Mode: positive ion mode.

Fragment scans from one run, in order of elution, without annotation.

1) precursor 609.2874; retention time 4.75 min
143.109 (Intensität 81); 153.092 (Intensität 115)
227.132 (Intensität 62); 231.001 (Intensität 47)
267.097 (Intensität 49); 329.168 (Intensität 54)
423.200 (Intensität 121); 424.204 (Intensität 82)
437.256 (Intensität 88); 438.651 (Intensität 56)
461.213 (Intensität 72); 577.371 (Intensität 57)
589.290 (Intensität 51); 606.336 (Intensität 118)
606.416 (Intensität 57); 607.317 (Intensität 270)
607.402 (Intensität 72); 609.289 (Intensität 1000)

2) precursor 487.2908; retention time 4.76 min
125.097 (Intensität 93); 139.112 (Intensität 235)
141.066 (Intensität 133); 167.116 (Intensität 96)
171.118 (Intensität 117); 191.105 (Intensität 111)
230.164 (Intensität 96); 260.139 (Intensität 99)
283.088 (Intensität 133); 299.148 (Intensität 99)
310.213 (Intensität 102); 339.228 (Intensität 148)
375.220 (Intensität 114); 449.296 (Intensität 102)
450.357 (Intensität 96); 485.282 (Intensität 105)
485.329 (Intensität 193); 487.286 (Intensität 1000)

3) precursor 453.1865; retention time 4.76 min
107.087 (Intensität 102); 149.124 (Intensität 91)
163.115 (Intensität 108); 171.140 (Intensität 241)
188.079 (Intensität 108); 213.044 (Intensität 89)
213.079 (Intensität 94); 281.131 (Intensität 105)
328.136 (Intensität 152); 331.108 (Intensität 91)
339.182 (Intensität 100); 360.652 (Intensität 91)
386.189 (Intensität 94); 407.188 (Intensität 119)
416.748 (Intensität 144); 451.265 (Intensität 604)
451.315 (Intensität 166); 453.191 (Intensität 1000)

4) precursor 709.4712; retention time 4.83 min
97.061 (Intensität 22); 198.985 (Intensität 22)
211.072 (Intensität 25); 243.145 (Intensität 23)
269.050 (Intensität 23); 405.179 (Intensität 34)
413.264 (Intensität 29); 469.153 (Intensität 25)
577.346 (Intensität 23); 583.097 (Intensität 24)
591.789 (Intensität 26); 671.312 (Intensität 22)
706.313 (Intensität 31); 706.430 (Intensität 26)
706.525 (Intensität 25); 707.352 (Intensität 53)
707.400 (Intensität 57); 709.472 (Intensität 1000)

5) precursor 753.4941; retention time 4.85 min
85.064 (Intensität 31); 149.094 (Intensität 40)
167.002 (Intensität 39); 175.126 (Intensität 40)
184.074 (Intensität 60); 270.134 (Intensität 36)
277.177 (Intensität 44); 311.220 (Intensität 31)
395.293 (Intensität 44); 595.315 (Intensität 50)
608.737 (Intensität 33); 732.474 (Intensität 32)
750.452 (Intensität 34); 751.359 (Intensität 52)
751.393 (Intensität 80); 751.434 (Intensität 85)
751.469 (Intensität 130); 753.495 (Intensität 1000)

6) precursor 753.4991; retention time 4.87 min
94.071 (Intensität 39); 203.112 (Intensität 35)
209.124 (Intensität 33); 339.132 (Intensität 49)
423.660 (Intensität 36); 461.757 (Intensität 39)
489.323 (Intensität 34); 557.196 (Intensität 32)
569.397 (Intensität 34); 586.985 (Intensität 33)
683.608 (Intensität 34); 711.313 (Intensität 34)
749.459 (Intensität 33); 749.531 (Intensität 35)
751.386 (Intensität 52); 751.423 (Intensität 57)
751.475 (Intensität 48); 753.499 (Intensität 1000)

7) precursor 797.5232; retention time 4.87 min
165.090 (Intensität 61); 175.122 (Intensität 63)
197.115 (Intensität 86); 203.054 (Intensität 54)
222.156 (Intensität 73); 289.176 (Intensität 70)
479.223 (Intensität 73); 483.314 (Intensität 58)
537.326 (Intensität 59); 615.316 (Intensität 59)
729.936 (Intensität 99); 741.433 (Intensität 63)
743.500 (Intensität 59); 775.378 (Intensität 61)
793.477 (Intensität 70); 795.414 (Intensität 70)
795.484 (Intensität 80); 797.525 (Intensität 1000)

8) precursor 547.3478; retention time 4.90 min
141.095 (Intensität 95); 227.126 (Intensität 276)
314.136 (Intensität 97); 351.208 (Intensität 122)
359.244 (Intensität 179); 369.224 (Intensität 101)
371.242 (Intensität 137); 387.241 (Intensität 647)
388.242 (Intensität 120); 465.263 (Intensität 105)
511.331 (Intensität 209); 529.337 (Intensität 262)
530.342 (Intensität 139); 544.325 (Intensität 154)
545.246 (Intensität 99); 545.303 (Intensität 175)
545.344 (Intensität 424); 547.353 (Intensität 1000)

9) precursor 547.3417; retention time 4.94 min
143.105 (Intensität 21); 171.102 (Intensität 17)
175.141 (Intensität 23); 209.153 (Intensität 17)
215.148 (Intensität 18); 227.129 (Intensität 24)
299.072 (Intensität 16); 339.142 (Intensität 16)
371.208 (Intensität 18); 373.202 (Intensität 16)
387.235 (Intensität 21); 415.246 (Intensität 19)
451.235 (Intensität 16); 488.315 (Intensität 17)
529.325 (Intensität 22); 545.311 (Intensität 58)
545.354 (Intensität 77); 547.346 (Intensität 1000)

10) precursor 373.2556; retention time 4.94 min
115.960 (Intensität 38); 145.057 (Intensität 30)
171.121 (Intensität 30); 172.069 (Intensität 34)
187.114 (Intensität 31); 214.987 (Intensität 34)
238.178 (Intensität 31); 245.144 (Intensität 32)
285.136 (Intensität 35); 294.145 (Intensität 33)
300.136 (Intensität 33); 313.016 (Intensität 31)
331.220 (Intensität 47); 346.874 (Intensität 35)
351.991 (Intensität 31); 355.267 (Intensität 35)
371.277 (Intensität 140); 373.256 (Intensität 1000)

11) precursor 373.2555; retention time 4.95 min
123.131 (Intensität 33); 145.110 (Intensität 28)
149.134 (Intensität 24); 209.108 (Intensität 24)
247.137 (Intensität 26); 256.066 (Intensität 28)
260.169 (Intensität 35); 263.084 (Intensität 28)
271.137 (Intensität 24); 290.142 (Intensität 24)
321.010 (Intensität 31); 335.007 (Intensität 24)
349.005 (Intensität 28); 355.695 (Intensität 23)
356.330 (Intensität 25); 371.195 (Intensität 32)
371.274 (Intensität 37); 373.256 (Intensität 1000)

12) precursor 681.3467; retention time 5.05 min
113.059 (Intensität 69); 156.114 (Intensität 71)
159.114 (Intensität 69); 184.091 (Intensität 69)
211.151 (Intensität 69); 238.110 (Intensität 88)
245.130 (Intensität 77); 267.121 (Intensität 111)
410.210 (Intensität 77); 426.272 (Intensität 69)
437.201 (Intensität 63); 493.241 (Intensität 201)
525.312 (Intensität 63); 678.303 (Intensität 69)
679.240 (Intensität 92); 679.323 (Intensität 128)
679.455 (Intensität 1000); 681.350 (Intensität 747)

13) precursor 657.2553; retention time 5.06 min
117.088 (Intensität 307); 175.133 (Intensität 354)
213.024 (Intensität 130); 225.022 (Intensität 119)
227.129 (Intensität 755); 243.025 (Intensität 235)
259.051 (Intensität 121); 261.042 (Intensität 706)
262.044 (Intensität 119); 317.068 (Intensität 188)
413.126 (Intensität 139); 414.131 (Intensität 137)
469.157 (Intensität 724); 470.161 (Intensität 119)
471.257 (Intensität 159); 655.315 (Intensität 119)
655.345 (Intensität 117); 657.257 (Intensität 1000)

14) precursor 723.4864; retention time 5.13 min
125.095 (Intensität 15); 127.079 (Intensität 25)
139.081 (Intensität 14); 145.101 (Intensität 15)
169.100 (Intensität 21); 184.076 (Intensität 45)
505.130 (Intensität 16); 541.229 (Intensität 16)
552.297 (Intensität 18); 553.312 (Intensität 17)
567.307 (Intensität 21); 604.317 (Intensität 21)
707.381 (Intensität 19); 720.397 (Intensität 20)
720.458 (Intensität 18); 720.544 (Intensität 15)
721.440 (Intensität 46); 723.489 (Intensität 1000)

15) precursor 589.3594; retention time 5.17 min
171.102 (Intensität 483); 213.112 (Intensität 343)
227.128 (Intensität 720); 245.144 (Intensität 522)
369.224 (Intensität 435); 383.242 (Intensität 498)
387.242 (Intensität 396); 388.235 (Intensität 275)
401.253 (Intensität 343); 409.344 (Intensität 430)
415.228 (Intensität 507); 429.253 (Intensität 469)
555.323 (Intensität 275); 569.346 (Intensität 290)
571.354 (Intensität 1000); 587.310 (Intensität 348)
587.355 (Intensität 565); 587.396 (Intensität 556)

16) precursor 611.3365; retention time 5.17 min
131.083 (Intensität 143); 137.095 (Intensität 89)
165.091 (Intensität 109); 167.107 (Intensität 80)
211.097 (Intensität 87); 249.164 (Intensität 80)
382.244 (Intensität 83); 409.233 (Intensität 98)
423.234 (Intensität 188); 427.251 (Intensität 125)
428.364 (Intensität 183); 429.341 (Intensität 85)
509.241 (Intensität 89); 573.341 (Intensität 98)
608.340 (Intensität 103); 608.397 (Intensität 112)
609.328 (Intensität 388); 611.340 (Intensität 1000)

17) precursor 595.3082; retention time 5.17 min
110.057 (Intensität 111); 133.098 (Intensität 153)
137.097 (Intensität 199); 295.182 (Intensität 147)
347.181 (Intensität 182); 363.218 (Intensität 143)
369.202 (Intensität 195); 405.277 (Intensität 111)
407.236 (Intensität 111); 437.211 (Intensität 163)
547.347 (Intensität 117); 592.338 (Intensität 124)
592.375 (Intensität 228); 593.277 (Intensität 111)
593.330 (Intensität 515); 593.374 (Intensität 228)
593.417 (Intensität 199); 595.312 (Intensität 1000)

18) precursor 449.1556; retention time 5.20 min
127.115 (Intensität 95); 193.123 (Intensität 83)
208.956 (Intensität 103); 302.181 (Intensität 87)
385.109 (Intensität 83); 386.115 (Intensität 89)
409.130 (Intensität 83); 421.137 (Intensität 235)
426.140 (Intensität 1000); 427.140 (Intensität 163)
428.135 (Intensität 121); 444.152 (Intensität 728)
445.162 (Intensität 121); 446.149 (Intensität 135)
446.317 (Intensität 125); 447.247 (Intensität 137)
447.285 (Intensität 147); 447.332 (Intensität 193)

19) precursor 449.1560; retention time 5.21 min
178.979 (Intensität 100); 333.203 (Intensität 84)
367.104 (Intensität 102); 369.136 (Intensität 84)
381.078 (Intensität 157); 383.104 (Intensität 98)
384.099 (Intensität 94); 385.119 (Intensität 108)
403.123 (Intensität 259); 421.135 (Intensität 255)
422.138 (Intensität 110); 424.059 (Intensität 112)
424.144 (Intensität 94); 426.141 (Intensität 1000)
427.137 (Intensität 249); 444.156 (Intensität 255)
445.152 (Intensität 96); 449.152 (Intensität 108)

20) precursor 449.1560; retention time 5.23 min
219.009 (Intensität 56); 367.100 (Intensität 86)
403.117 (Intensität 173); 405.165 (Intensität 55)
408.127 (Intensität 86); 421.133 (Intensität 230)
422.141 (Intensität 68); 424.144 (Intensität 55)
426.139 (Intensität 1000); 427.144 (Intensität 230)
428.143 (Intensität 120); 428.178 (Intensität 92)
442.234 (Intensität 57); 443.156 (Intensität 64)
444.149 (Intensität 500); 445.153 (Intensität 230)
446.155 (Intensität 74); 446.723 (Intensität 72)

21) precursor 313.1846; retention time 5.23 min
85.097 (Intensität 146); 91.053 (Intensität 344)
109.099 (Intensität 167); 123.115 (Intensität 126)
125.094 (Intensität 105); 135.118 (Intensität 112)
149.063 (Intensität 344); 197.149 (Intensität 143)
223.081 (Intensität 112); 229.190 (Intensität 105)
237.193 (Intensität 112); 259.207 (Intensität 112)
261.067 (Intensität 92); 267.198 (Intensität 102)
277.216 (Intensität 122); 311.175 (Intensität 119)
311.215 (Intensität 102); 313.188 (Intensität 1000)

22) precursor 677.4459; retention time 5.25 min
184.074 (Intensität 43); 192.145 (Intensität 26)
275.131 (Intensität 26); 311.247 (Intensität 27)
323.129 (Intensität 25); 362.658 (Intensität 28)
368.186 (Intensität 27); 387.112 (Intensität 32)
389.259 (Intensität 30); 393.306 (Intensität 30)
423.154 (Intensität 27); 441.292 (Intensität 26)
642.402 (Intensität 27); 659.439 (Intensität 47)
674.386 (Intensität 39); 675.342 (Intensität 52)
675.386 (Intensität 45); 677.446 (Intensität 1000)

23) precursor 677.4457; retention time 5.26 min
125.095 (Intensität 31); 171.109 (Intensität 30)
175.112 (Intensität 21); 227.134 (Intensität 48)
243.001 (Intensität 20); 249.157 (Intensität 20)
301.184 (Intensität 21); 403.241 (Intensität 20)
437.220 (Intensität 20); 451.311 (Intensität 20)
487.336 (Intensität 21); 498.253 (Intensität 20)
657.486 (Intensität 20); 662.433 (Intensität 24)
675.326 (Intensität 28); 675.368 (Intensität 72)
675.426 (Intensität 40); 677.444 (Intensität 1000)

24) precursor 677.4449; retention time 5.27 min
143.108 (Intensität 24); 145.111 (Intensität 20)
173.118 (Intensität 23); 184.071 (Intensität 35)
227.166 (Intensität 21); 257.152 (Intensität 22)
313.054 (Intensität 19); 368.179 (Intensität 29)
387.147 (Intensität 21); 437.201 (Intensität 19)
443.172 (Intensität 19); 470.241 (Intensität 20)
556.295 (Intensität 19); 656.413 (Intensität 34)
661.357 (Intensität 18); 674.367 (Intensität 30)
675.374 (Intensität 70); 677.445 (Intensität 1000)

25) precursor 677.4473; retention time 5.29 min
145.101 (Intensität 25); 184.074 (Intensität 30)
227.128 (Intensität 40); 364.892 (Intensität 21)
365.187 (Intensität 25); 393.231 (Intensität 21)
451.263 (Intensität 20); 487.249 (Intensität 28)
499.257 (Intensität 22); 641.372 (Intensität 20)
652.308 (Intensität 29); 657.351 (Intensität 21)
657.402 (Intensität 24); 657.439 (Intensität 22)
660.408 (Intensität 20); 675.352 (Intensität 35)
675.398 (Intensität 28); 677.445 (Intensität 1000)

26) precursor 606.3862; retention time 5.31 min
142.086 (Intensität 361); 154.087 (Intensität 861)
172.098 (Intensität 179); 193.086 (Intensität 151)
387.204 (Intensität 182); 397.220 (Intensität 162)
408.309 (Intensität 287); 415.233 (Intensität 219)
425.333 (Intensität 179); 426.325 (Intensität 1000)
427.358 (Intensität 798); 428.363 (Intensität 148)
444.328 (Intensität 236); 559.214 (Intensität 168)
603.282 (Intensität 182); 603.316 (Intensität 162)
603.364 (Intensität 236); 606.394 (Intensität 230)

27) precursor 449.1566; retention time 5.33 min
178.980 (Intensität 122); 192.956 (Intensität 86)
365.089 (Intensität 158); 383.103 (Intensität 130)
384.101 (Intensität 86); 385.114 (Intensität 293)
403.128 (Intensität 324); 405.159 (Intensität 97)
411.302 (Intensität 86); 421.137 (Intensität 196)
422.139 (Intensität 115); 424.142 (Intensität 204)
426.141 (Intensität 1000); 427.144 (Intensität 314)
428.185 (Intensität 97); 444.153 (Intensität 562)
445.155 (Intensität 158); 446.294 (Intensität 89)

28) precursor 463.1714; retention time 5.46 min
181.094 (Intensität 121); 201.132 (Intensität 183)
363.309 (Intensität 144); 379.121 (Intensität 112)
385.292 (Intensität 724); 386.296 (Intensität 239)
387.304 (Intensität 108); 395.097 (Intensität 121)
397.118 (Intensität 106); 417.160 (Intensität 159)
422.149 (Intensität 106); 435.149 (Intensität 261)
440.152 (Intensität 1000); 441.162 (Intensität 321)
443.354 (Intensität 181); 458.164 (Intensität 972)
459.175 (Intensität 256); 461.365 (Intensität 162)

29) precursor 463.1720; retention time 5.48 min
131.087 (Intensität 68); 153.093 (Intensität 72)
363.312 (Intensität 124); 385.295 (Intensität 541)
386.295 (Intensität 148); 397.129 (Intensität 86)
399.116 (Intensität 93); 417.138 (Intensität 94)
419.176 (Intensität 76); 422.148 (Intensität 137)
435.152 (Intensität 189); 440.156 (Intensität 1000)
441.160 (Intensität 177); 442.157 (Intensität 73)
456.174 (Intensität 76); 458.167 (Intensität 420)
459.167 (Intensität 133); 461.362 (Intensität 323)

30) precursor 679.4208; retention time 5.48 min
147.115 (Intensität 81); 165.126 (Intensität 81)
184.073 (Intensität 163); 186.076 (Intensität 94)
237.125 (Intensität 86); 248.183 (Intensität 99)
290.157 (Intensität 123); 308.171 (Intensität 86)
348.187 (Intensität 91); 350.194 (Intensität 101)
491.246 (Intensität 103); 505.337 (Intensität 96)
517.306 (Intensität 81); 585.240 (Intensität 81)
664.469 (Intensität 99); 677.366 (Intensität 113)
677.423 (Intensität 266); 679.423 (Intensität 1000)

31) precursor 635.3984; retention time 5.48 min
93.071 (Intensität 109); 153.134 (Intensität 116)
161.095 (Intensität 119); 178.975 (Intensität 106)
191.113 (Intensität 102); 213.168 (Intensität 102)
221.135 (Intensität 96); 327.210 (Intensität 99)
394.231 (Intensität 96); 436.723 (Intensität 99)
447.330 (Intensität 119); 453.251 (Intensität 112)
470.187 (Intensität 119); 568.207 (Intensität 106)
632.382 (Intensität 218); 633.350 (Intensität 135)
633.402 (Intensität 201); 635.392 (Intensität 1000)

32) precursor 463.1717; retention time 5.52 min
363.305 (Intensität 183); 379.105 (Intensität 75)
385.290 (Intensität 1000); 397.105 (Intensität 69)
399.126 (Intensität 188); 417.141 (Intensität 250)
422.142 (Intensität 82); 435.151 (Intensität 188)
440.155 (Intensität 994); 441.156 (Intensität 159)
442.160 (Intensität 83); 442.200 (Intensität 86)
443.333 (Intensität 108); 458.165 (Intensität 831)
459.169 (Intensität 182); 460.171 (Intensität 193)
461.266 (Intensität 69); 461.322 (Intensität 74)

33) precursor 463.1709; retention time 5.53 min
363.307 (Intensität 199); 364.315 (Intensität 91)
380.117 (Intensität 46); 381.119 (Intensität 81)
385.290 (Intensität 1000); 397.118 (Intensität 77)
399.133 (Intensität 57); 417.140 (Intensität 139)
419.169 (Intensität 59); 422.150 (Intensität 75)
435.151 (Intensität 275); 438.154 (Intensität 87)
440.154 (Intensität 807); 441.155 (Intensität 157)
442.152 (Intensität 59); 458.164 (Intensität 582)
459.171 (Intensität 133); 460.173 (Intensität 65)

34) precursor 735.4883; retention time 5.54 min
125.089 (Intensität 30); 203.127 (Intensität 26)
227.135 (Intensität 32); 333.165 (Intensität 25)
341.265 (Intensität 27); 385.292 (Intensität 39)
421.225 (Intensität 28); 437.185 (Intensität 25)
443.209 (Intensität 35); 467.307 (Intensität 30)
525.408 (Intensität 31); 527.296 (Intensität 26)
656.386 (Intensität 28); 709.353 (Intensität 28)
727.378 (Intensität 55); 732.393 (Intensität 26)
733.484 (Intensität 39); 735.485 (Intensität 1000)

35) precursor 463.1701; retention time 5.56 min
363.316 (Intensität 140); 381.115 (Intensität 132)
385.290 (Intensität 565); 386.297 (Intensität 76)
397.114 (Intensität 100); 399.171 (Intensität 55)
417.137 (Intensität 90); 419.176 (Intensität 59)
422.146 (Intensität 141); 435.150 (Intensität 298)
436.149 (Intensität 77); 440.155 (Intensität 1000)
441.156 (Intensität 180); 442.149 (Intensität 73)
442.189 (Intensität 143); 458.166 (Intensität 451)
459.167 (Intensität 87); 460.161 (Intensität 52)

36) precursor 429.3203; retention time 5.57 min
105.080 (Intensität 89); 108.090 (Intensität 105)
109.102 (Intensität 115); 117.090 (Intensität 134)
147.115 (Intensität 96); 153.094 (Intensität 96)
165.127 (Intensität 102); 173.094 (Intensität 121)
178.128 (Intensität 118); 189.111 (Intensität 96)
202.177 (Intensität 125); 283.152 (Intensität 102)
287.173 (Intensität 150); 291.218 (Intensität 96)
369.172 (Intensität 89); 409.338 (Intensität 141)
427.303 (Intensität 141); 429.318 (Intensität 1000)

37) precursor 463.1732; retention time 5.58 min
363.311 (Intensität 114); 381.116 (Intensität 63)
385.292 (Intensität 678); 386.293 (Intensität 174)
397.111 (Intensität 89); 417.136 (Intensität 174)
422.148 (Intensität 76); 435.152 (Intensität 149)
438.162 (Intensität 61); 440.156 (Intensität 1000)
441.160 (Intensität 187); 442.148 (Intensität 133)
442.191 (Intensität 71); 456.167 (Intensität 51)
458.168 (Intensität 676); 459.164 (Intensität 194)
460.161 (Intensität 83); 463.174 (Intensität 50)

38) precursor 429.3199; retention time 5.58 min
117.088 (Intensität 193); 121.100 (Intensität 87)
175.112 (Intensität 87); 217.133 (Intensität 84)
219.156 (Intensität 82); 233.178 (Intensität 111)
251.055 (Intensität 90); 252.195 (Intensität 136)
259.138 (Intensität 106); 271.205 (Intensität 103)
352.204 (Intensität 90); 381.331 (Intensität 109)
396.098 (Intensität 87); 412.325 (Intensität 133)
415.312 (Intensität 98); 420.759 (Intensität 84)
427.292 (Intensität 130); 429.319 (Intensität 1000)

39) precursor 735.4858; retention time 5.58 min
105.065 (Intensität 33); 137.099 (Intensität 30)
145.106 (Intensität 29); 161.140 (Intensität 29)
169.096 (Intensität 46); 184.070 (Intensität 46)
189.125 (Intensität 31); 212.983 (Intensität 41)
383.153 (Intensität 77); 401.158 (Intensität 61)
409.282 (Intensität 28); 419.180 (Intensität 27)
437.189 (Intensität 37); 449.303 (Intensität 30)
728.023 (Intensität 33); 731.512 (Intensität 31)
733.418 (Intensität 29); 735.488 (Intensität 1000)

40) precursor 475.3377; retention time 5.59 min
81.068 (Intensität 159); 113.959 (Intensität 116)
119.082 (Intensität 104); 125.096 (Intensität 124)
141.109 (Intensität 118); 167.105 (Intensität 124)
175.132 (Intensität 306); 177.120 (Intensität 127)
197.066 (Intensität 110); 209.114 (Intensität 104)
226.166 (Intensität 147); 233.174 (Intensität 269)
234.155 (Intensität 107); 422.335 (Intensität 110)
457.328 (Intensität 171); 472.352 (Intensität 104)
473.344 (Intensität 1000); 475.334 (Intensität 217)

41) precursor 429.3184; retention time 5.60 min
93.071 (Intensität 118); 109.099 (Intensität 108)
117.090 (Intensität 340); 146.111 (Intensität 181)
157.101 (Intensität 149); 164.142 (Intensität 128)
175.109 (Intensität 118); 175.139 (Intensität 156)
271.203 (Intensität 146); 274.012 (Intensität 104)
309.206 (Intensität 128); 367.125 (Intensität 132)
370.343 (Intensität 115); 383.657 (Intensität 108)
398.113 (Intensität 108); 408.149 (Intensität 149)
413.272 (Intensität 108); 429.317 (Intensität 1000)

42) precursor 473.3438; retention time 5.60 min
113.966 (Intensität 138); 117.090 (Intensität 489)
133.092 (Intensität 133); 146.112 (Intensität 146)
147.080 (Intensität 138); 164.094 (Intensität 113)
175.135 (Intensität 202); 233.159 (Intensität 164)
319.200 (Intensität 105); 385.136 (Intensität 120)
390.143 (Intensität 143); 408.151 (Intensität 133)
426.224 (Intensität 107); 431.165 (Intensität 115)
453.308 (Intensität 107); 457.282 (Intensität 141)
471.337 (Intensität 179); 473.344 (Intensität 1000)

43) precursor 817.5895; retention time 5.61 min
101.101 (Intensität 157); 103.073 (Intensität 188)
117.090 (Intensität 1000); 118.093 (Intensität 135)
161.121 (Intensität 175); 175.132 (Intensität 714)
184.073 (Intensität 415); 219.159 (Intensität 234)
233.181 (Intensität 219); 277.205 (Intensität 166)
291.220 (Intensität 329); 393.299 (Intensität 135)
487.228 (Intensität 231); 487.265 (Intensität 132)
488.241 (Intensität 166); 727.367 (Intensität 132)
814.457 (Intensität 132); 817.591 (Intensität 302)

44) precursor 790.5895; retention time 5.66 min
99.079 (Intensität 76); 115.079 (Intensität 83)
117.092 (Intensität 240); 175.130 (Intensität 192)
183.101 (Intensität 80); 184.073 (Intensität 100)
291.215 (Intensität 88); 399.126 (Intensität 83)
417.146 (Intensität 187); 459.164 (Intensität 81)
521.336 (Intensität 81); 627.368 (Intensität 102)
725.317 (Intensität 80); 743.338 (Intensität 116)
744.338 (Intensität 81); 766.346 (Intensität 123)
773.577 (Intensität 85); 790.586 (Intensität 1000)

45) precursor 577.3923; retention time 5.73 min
127.075 (Intensität 5); 133.082 (Intensität 7)
142.935 (Intensität 6); 177.119 (Intensität 6)
213.218 (Intensität 5); 261.150 (Intensität 6)
285.176 (Intensität 6); 285.260 (Intensität 6)
407.242 (Intensität 10); 495.321 (Intensität 5)
495.387 (Intensität 31); 496.390 (Intensität 11)
534.265 (Intensität 5); 574.363 (Intensität 5)
574.441 (Intensität 8); 575.286 (Intensität 116)
575.412 (Intensität 6); 577.392 (Intensität 1000)

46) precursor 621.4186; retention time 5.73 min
245.938 (Intensität 132); 247.933 (Intensität 101)
269.937 (Intensität 96); 289.941 (Intensität 96)
290.927 (Intensität 81); 311.947 (Intensität 84)
329.957 (Intensität 85); 331.955 (Intensität 121)
393.972 (Intensität 145); 413.977 (Intensität 161)
415.967 (Intensität 105); 455.988 (Intensität 128)
475.992 (Intensität 177); 477.989 (Intensität 142)
540.006 (Intensität 537); 558.016 (Intensität 187)
619.309 (Intensität 183); 621.419 (Intensität 1000)

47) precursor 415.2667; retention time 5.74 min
96.089 (Intensität 27); 107.089 (Intensität 32)
161.103 (Intensität 29); 190.157 (Intensität 28)
193.110 (Intensität 31); 202.082 (Intensität 35)
221.120 (Intensität 35); 271.048 (Intensität 38)
289.158 (Intensität 31); 297.157 (Intensität 30)
304.094 (Intensität 33); 335.275 (Intensität 28)
344.160 (Intensität 45); 357.258 (Intensität 122)
381.324 (Intensität 29); 397.312 (Intensität 28)
413.334 (Intensität 37); 415.265 (Intensität 1000)

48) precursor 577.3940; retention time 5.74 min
81.068 (Intensität 22); 117.091 (Intensität 16)
129.072 (Intensität 17); 227.128 (Intensität 18)
275.126 (Intensität 17); 313.270 (Intensität 18)
353.237 (Intensität 18); 399.238 (Intensität 17)
407.348 (Intensität 17); 455.339 (Intensität 21)
495.394 (Intensität 121); 496.386 (Intensität 34)
535.744 (Intensität 18); 537.805 (Intensität 16)
574.385 (Intensität 16); 575.283 (Intensität 310)
575.370 (Intensität 35); 577.393 (Intensität 1000)

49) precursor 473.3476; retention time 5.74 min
119.087 (Intensität 83); 121.102 (Intensität 67)
175.153 (Intensität 67); 185.133 (Intensität 83)
188.088 (Intensität 67); 227.052 (Intensität 78)
243.160 (Intensität 69); 407.319 (Intensität 74)
408.336 (Intensität 74); 435.318 (Intensität 78)
449.165 (Intensität 96); 454.175 (Intensität 78)
455.285 (Intensität 76); 457.332 (Intensität 90)
458.206 (Intensität 72); 458.337 (Intensität 79)
471.345 (Intensität 702); 473.343 (Intensität 1000)

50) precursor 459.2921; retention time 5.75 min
379.162 (Intensität 70); 397.115 (Intensität 87)
397.135 (Intensität 108); 397.162 (Intensität 170)
399.118 (Intensität 88); 407.662 (Intensität 70)
415.178 (Intensität 135); 417.148 (Intensität 130)
433.191 (Intensität 202); 435.144 (Intensität 147)
440.348 (Intensität 85); 441.351 (Intensität 103)
443.347 (Intensität 105); 456.208 (Intensität 72)
457.284 (Intensität 157); 457.318 (Intensität 78)
457.360 (Intensität 117); 459.294 (Intensität 1000)

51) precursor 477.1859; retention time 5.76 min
395.131 (Intensität 105); 411.123 (Intensität 117)
431.157 (Intensität 172); 433.194 (Intensität 126)
436.160 (Intensität 193); 449.171 (Intensität 143)
450.163 (Intensität 101); 452.177 (Intensität 120)
454.170 (Intensität 1000); 455.172 (Intensität 291)
456.208 (Intensität 108); 456.361 (Intensität 99)
472.179 (Intensität 591); 473.190 (Intensität 273)
474.186 (Intensität 76); 474.348 (Intensität 92)
475.266 (Intensität 78); 477.186 (Intensität 105)

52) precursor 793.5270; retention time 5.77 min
184.075 (Intensität 89); 185.073 (Intensität 59)
228.135 (Intensität 50); 401.215 (Intensität 50)
445.135 (Intensität 49); 580.729 (Intensität 47)
675.464 (Intensität 54); 693.479 (Intensität 379)
694.480 (Intensität 172); 695.488 (Intensität 47)
743.343 (Intensität 60); 745.391 (Intensität 50)
790.398 (Intensität 60); 790.505 (Intensität 113)
791.435 (Intensität 60); 791.496 (Intensität 43)
791.593 (Intensität 47); 793.527 (Intensität 1000)

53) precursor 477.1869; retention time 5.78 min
395.132 (Intensität 74); 412.125 (Intensität 77)
413.141 (Intensität 103); 431.161 (Intensität 113)
433.189 (Intensität 112); 436.163 (Intensität 84)
441.337 (Intensität 74); 449.163 (Intensität 214)
454.172 (Intensität 1000); 455.179 (Intensität 233)
456.175 (Intensität 117); 456.205 (Intensität 104)
457.316 (Intensität 87); 472.183 (Intensität 612)
473.186 (Intensität 119); 474.185 (Intensität 135)
474.324 (Intensität 75); 475.322 (Intensität 145)

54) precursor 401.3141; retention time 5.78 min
130.050 (Intensität 485); 133.098 (Intensität 926)
133.968 (Intensität 897); 145.099 (Intensität 588)
155.109 (Intensität 544); 160.117 (Intensität 544)
175.112 (Intensität 779); 175.147 (Intensität 529)
190.114 (Intensität 470); 209.047 (Intensität 485)
311.242 (Intensität 735); 321.190 (Intensität 500)
341.216 (Intensität 573); 348.989 (Intensität 559)
363.191 (Intensität 867); 366.994 (Intensität 1000)
383.298 (Intensität 941); 399.267 (Intensität 603)

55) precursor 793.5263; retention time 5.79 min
117.091 (Intensität 30); 184.071 (Intensität 29)
293.211 (Intensität 36); 306.153 (Intensität 36)
315.174 (Intensität 32); 505.299 (Intensität 32)
569.273 (Intensität 40); 619.800 (Intensität 50)
675.444 (Intensität 41); 693.478 (Intensität 261)
694.484 (Intensität 89); 695.474 (Intensität 84)
772.360 (Intensität 33); 789.590 (Intensität 38)
790.422 (Intensität 44); 791.450 (Intensität 53)
791.537 (Intensität 43); 793.530 (Intensität 1000)

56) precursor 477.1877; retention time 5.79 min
411.148 (Intensität 148); 413.148 (Intensität 99)
429.339 (Intensität 106); 431.154 (Intensität 209)
432.157 (Intensität 88); 436.163 (Intensität 147)
449.166 (Intensität 195); 450.166 (Intensität 124)
454.170 (Intensität 1000); 455.174 (Intensität 260)
456.171 (Intensität 131); 457.337 (Intensität 78)
459.341 (Intensität 77); 470.183 (Intensität 85)
472.179 (Intensität 657); 473.181 (Intensität 139)
474.181 (Intensität 169); 474.303 (Intensität 74)

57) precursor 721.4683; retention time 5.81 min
125.056 (Intensität 39); 125.096 (Intensität 40)
177.090 (Intensität 37); 184.075 (Intensität 31)
231.203 (Intensität 30); 239.007 (Intensität 31)
240.983 (Intensität 31); 311.307 (Intensität 31)
353.238 (Intensität 44); 363.201 (Intensität 31)
385.175 (Intensität 53); 452.237 (Intensität 30)
509.319 (Intensität 38); 644.491 (Intensität 36)
701.444 (Intensität 36); 719.435 (Intensität 49)
719.494 (Intensität 33); 721.470 (Intensität 1000)

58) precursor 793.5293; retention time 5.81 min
184.073 (Intensität 30); 227.113 (Intensität 20)
259.075 (Intensität 26); 367.246 (Intensität 22)
572.413 (Intensität 26); 603.271 (Intensität 21)
614.782 (Intensität 20); 691.538 (Intensität 19)
693.477 (Intensität 161); 694.483 (Intensität 82)
715.518 (Intensität 44); 738.477 (Intensität 19)
771.370 (Intensität 23); 790.569 (Intensität 36)
791.034 (Intensität 23); 791.431 (Intensität 52)
791.498 (Intensität 35); 793.531 (Intensität 1000)

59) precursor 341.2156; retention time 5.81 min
85.099 (Intensität 108); 91.052 (Intensität 207)
92.055 (Intensität 88); 99.117 (Intensität 50)
105.035 (Intensität 82); 127.147 (Intensität 72)
130.961 (Intensität 50); 153.000 (Intensität 54)
185.025 (Intensität 64); 205.193 (Intensität 48)
210.079 (Intensität 48); 211.098 (Intensität 56)
225.128 (Intensität 56); 282.281 (Intensität 108)
323.265 (Intensität 50); 326.221 (Intensität 60)
339.272 (Intensität 52); 341.216 (Intensität 1000)

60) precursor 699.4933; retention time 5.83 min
101.058 (Intensität 1000); 117.093 (Intensität 129)
159.101 (Intensität 199); 159.137 (Intensität 159)
207.054 (Intensität 103); 217.149 (Intensität 185)
233.132 (Intensität 74); 233.174 (Intensität 91)
275.181 (Intensität 205); 333.221 (Intensität 82)
363.198 (Intensität 100); 600.463 (Intensität 130)
605.423 (Intensität 765); 606.425 (Intensität 254)
607.436 (Intensität 85); 621.401 (Intensität 72)
697.376 (Intensität 103); 697.425 (Intensität 89)
